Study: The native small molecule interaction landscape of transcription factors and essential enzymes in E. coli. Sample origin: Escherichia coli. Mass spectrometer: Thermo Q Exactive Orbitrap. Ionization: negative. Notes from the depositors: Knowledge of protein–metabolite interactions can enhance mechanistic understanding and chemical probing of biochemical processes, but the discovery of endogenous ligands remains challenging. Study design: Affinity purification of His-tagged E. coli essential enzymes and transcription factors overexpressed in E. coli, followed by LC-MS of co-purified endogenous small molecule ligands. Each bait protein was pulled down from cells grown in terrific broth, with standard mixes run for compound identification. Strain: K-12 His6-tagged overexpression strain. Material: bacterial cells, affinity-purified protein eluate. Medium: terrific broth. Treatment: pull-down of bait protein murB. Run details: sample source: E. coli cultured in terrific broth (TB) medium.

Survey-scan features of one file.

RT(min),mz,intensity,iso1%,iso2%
5.83,122.966,7.1e4,-,-
5.83,389.181,1.7e4,-,-
5.83,359.171,1.5e4,-,-
5.85,184.967,3.9e4,-,-
5.85,161.063,2.5e4,-,-
5.85,254.103,2.4e4,-,-
5.85,233.190,1.5e4,-,-
5.87,400.867,4.0e4,-,-
5.87,285.170,1.6e4,-,-
5.89,440.860,2.1e4,-,-
5.89,207.102,1.7e4,-,-
5.89,247.170,1.7e4,-,-
5.91,190.954,2.5e4,-,-
5.91,147.080,2.5e4,-,-
5.91,237.134,1.6e4,-,-
5.93,133.065,1.6e4,-,-
5.93,234.932,1.5e4,-,-
5.95,311.222,2.3e4,-,-
5.95,140.977,2.3e4,-,-
5.95,257.239,2.1e4,-,-
5.95,223.097,1.5e4,-,-
5.97,237.113,3.3e4,-,-
5.97,343.139,1.9e4,-,-
5.97,387.202,1.8e4,-,-
5.97,158.943,1.8e4,-,-
5.97,109.028,1.6e4,-,-
5.97,127.014,1.5e4,-,-
6.00,125.899,8.1e4,-,-
6.00,155.946,5.9e4,-,-
6.00,194.939,4.8e4,-,-
6.00,271.191,4.7e4,-,-
6.00,175.086,2.3e4,-,-
6.00,143.914,2.1e4,-,-
6.00,144.054,2.1e4,-,-
6.00,150.956,2.1e4,-,-
6.00,212.092,2.0e4,-,-
6.00,240.087,1.9e4,-,-
6.00,226.108,1.7e4,-,-
6.00,371.171,1.7e4,-,-
6.00,242.103,1.6e4,-,-
6.00,245.139,1.5e4,-,-
6.00,224.027,1.5e4,-,-
6.02,173.956,1.2e5,-,-
6.02,174.954,7.5e4,-,-
6.02,195.138,2.1e4,-,-
6.02,135.047,1.8e4,-,-
6.02,215.009,1.6e4,-,-
6.02,193.049,1.4e4,-,-
6.04,125.899,6.7e4,-,-
6.04,315.181,1.9e4,-,-
6.04,302.985,1.8e4,-,-
6.04,226.006,1.7e4,-,-
6.04,150.063,1.6e4,-,-
6.06,162.981,1.9e4,-,-
6.06,130.991,1.6e4,-,-
6.08,160.060,1.3e5,-,-
6.08,433.244,1.8e4,-,-
6.08,174.961,1.6e4,-,-
6.10,221.081,3.4e4,-,-
6.10,168.102,2.4e4,-,-
6.10,327.145,2.2e4,-,-
6.10,287.150,1.8e4,-,-
6.10,189.127,1.6e4,-,-
6.12,161.035,2.1e4,-,-
6.12,118.028,2.1e4,-,-
6.14,230.985,1.0e5,-,-
6.14,166.992,5.4e4,-,-
6.14,191.055,4.8e4,-,-
6.14,166.983,3.1e4,-,-
6.14,185.111,2.6e4,-,-
6.14,219.050,2.0e4,-,-
6.14,210.931,1.6e4,-,-
6.16,135.029,6.1e4,-,-
6.16,270.207,6.0e4,-,-
6.16,208.934,4.1e4,-,-
6.16,175.024,3.8e4,-,-
6.16,118.997,3.2e4,-,-
6.16,226.108,2.3e4,-,-
6.16,195.050,2.3e4,-,-
6.16,223.097,2.1e4,-,-
6.16,127.002,2.0e4,-,-
6.16,201.149,1.8e4,-,-
6.16,403.197,1.7e4,-,-
6.16,343.175,1.7e4,-,-
6.16,204.087,1.6e4,-,-
6.19,235.953,9.0e4,-,-
6.21,327.181,6.4e4,-,-
6.21,163.024,3.9e4,-,-
6.21,297.170,3.3e4,-,-
6.21,295.155,2.5e4,-,-
6.21,193.035,2.2e4,-,-
6.21,318.801,2.0e4,-,-
6.21,196.884,1.9e4,-,-
6.21,307.139,1.9e4,-,-
6.23,196.894,6.0e4,-,-
6.23,176.935,2.6e4,-,-
6.23,123.080,2.2e4,-,-
6.23,237.134,1.8e4,-,-
6.23,236.886,1.5e4,-,-
6.25,193.089,1.0e5,-,-
6.25,209.081,2.3e4,-,-
6.25,162.048,1.9e4,-,-
6.25,174.946,1.9e4,-,-
6.25,137.096,1.7e4,-,-
6.27,398.761,4.9e4,-,-
6.27,372.808,4.8e4,-,-
6.27,290.893,4.2e4,-,-
6.27,116.893,4.0e4,-,-
6.27,111.007,3.8e4,-,-
6.27,187.133,3.6e4,-,-
6.27,399.762,2.9e4,-,-
6.27,165.058,2.6e4,-,-
6.27,158.992,2.5e4,-,-
6.27,210.040,2.1e4,-,-
6.27,341.160,2.0e4,-,-
6.27,257.066,2.0e4,-,-
6.27,242.103,2.0e4,-,-
6.29,125.899,6.0e4,-,-
6.29,400.762,5.5e4,-,-
6.29,270.903,4.7e4,-,-
6.29,270.888,4.6e4,-,-
6.29,397.762,4.1e4,-,-
6.29,152.070,2.5e4,-,-
6.29,179.034,2.4e4,-,-
6.29,169.069,2.1e4,-,-
6.29,195.029,2.1e4,-,-
6.29,355.176,1.8e4,-,-
6.29,211.060,1.7e4,-,-
6.31,236.979,9.7e4,-,-
6.31,256.846,6.4e4,-,-
6.31,394.763,3.7e4,-,-
6.31,116.962,3.4e4,-,-
6.31,402.764,2.5e4,-,-
6.31,243.872,2.2e4,-,-
6.31,121.031,1.8e4,-,-
6.31,293.124,1.8e4,-,-
6.31,181.013,1.8e4,-,-
6.33,214.858,6.6e4,-,-
6.33,218.852,4.2e4,-,-
6.33,162.018,2.2e4,-,-
6.33,139.050,1.9e4,-,-
6.33,109.028,1.7e4,-,-
6.35,307.154,2.2e4,-,-
6.35,177.094,1.9e4,-,-
6.35,209.118,1.8e4,-,-
6.37,294.982,5.5e4,-,-
6.37,146.992,4.6e4,-,-
6.37,336.795,3.1e4,-,-
6.37,396.762,2.5e4,-,-
6.37,281.139,2.0e4,-,-
6.37,315.181,1.7e4,-,-
6.39,369.300,4.3e4,-,-
6.39,357.228,2.1e4,-,-
6.39,269.175,2.0e4,-,-
6.42,130.086,5.4e4,-,-
6.44,140.985,2.7e4,-,-
6.44,341.197,2.1e4,-,-
6.46,218.104,5.5e4,-,-
6.46,314.033,2.2e4,-,-
6.46,227.985,2.0e4,-,-
6.48,221.154,9.0e4,-,-
6.48,241.976,7.9e4,-,-
6.48,274.880,7.5e4,-,-
6.48,196.909,6.8e4,-,-
6.48,340.795,6.7e4,-,-
6.48,337.796,5.0e4,-,-
6.48,338.795,4.7e4,-,-
6.48,225.149,4.6e4,-,-
6.48,209.154,4.2e4,-,-
6.48,334.797,4.2e4,-,-
6.48,393.101,4.0e4,-,-
6.48,300.018,3.9e4,-,-
6.48,339.796,3.7e4,-,-
6.48,221.117,3.3e4,-,-
6.48,149.951,2.8e4,-,-
6.48,195.138,2.6e4,-,-
6.48,194.988,2.5e4,-,-
6.48,150.956,2.3e4,-,-
6.48,387.202,2.2e4,-,-
6.48,230.945,2.1e4,-,-
6.48,144.054,1.9e4,-,-
6.50,341.233,4.3e4,-,-
6.50,315.181,2.5e4,-,-
6.50,144.102,2.4e4,-,-
6.50,162.959,2.1e4,-,-
6.50,235.097,2.0e4,-,-
6.50,362.743,2.0e4,-,-
6.50,329.124,1.9e4,-,-
6.52,295.155,5.0e4,-,-
6.52,118.040,3.1e4,-,-
6.52,258.818,2.2e4,-,-
6.54,147.083,5.8e4,-,-
6.54,177.094,2.8e4,-,-
6.54,145.031,2.7e4,-,-
6.54,153.966,2.7e4,-,-
6.54,271.191,2.4e4,-,-
6.56,241.180,4.3e4,-,-
6.56,158.081,3.2e4,-,-
6.56,234.157,2.4e4,-,-
6.58,344.979,1.2e5,-,-
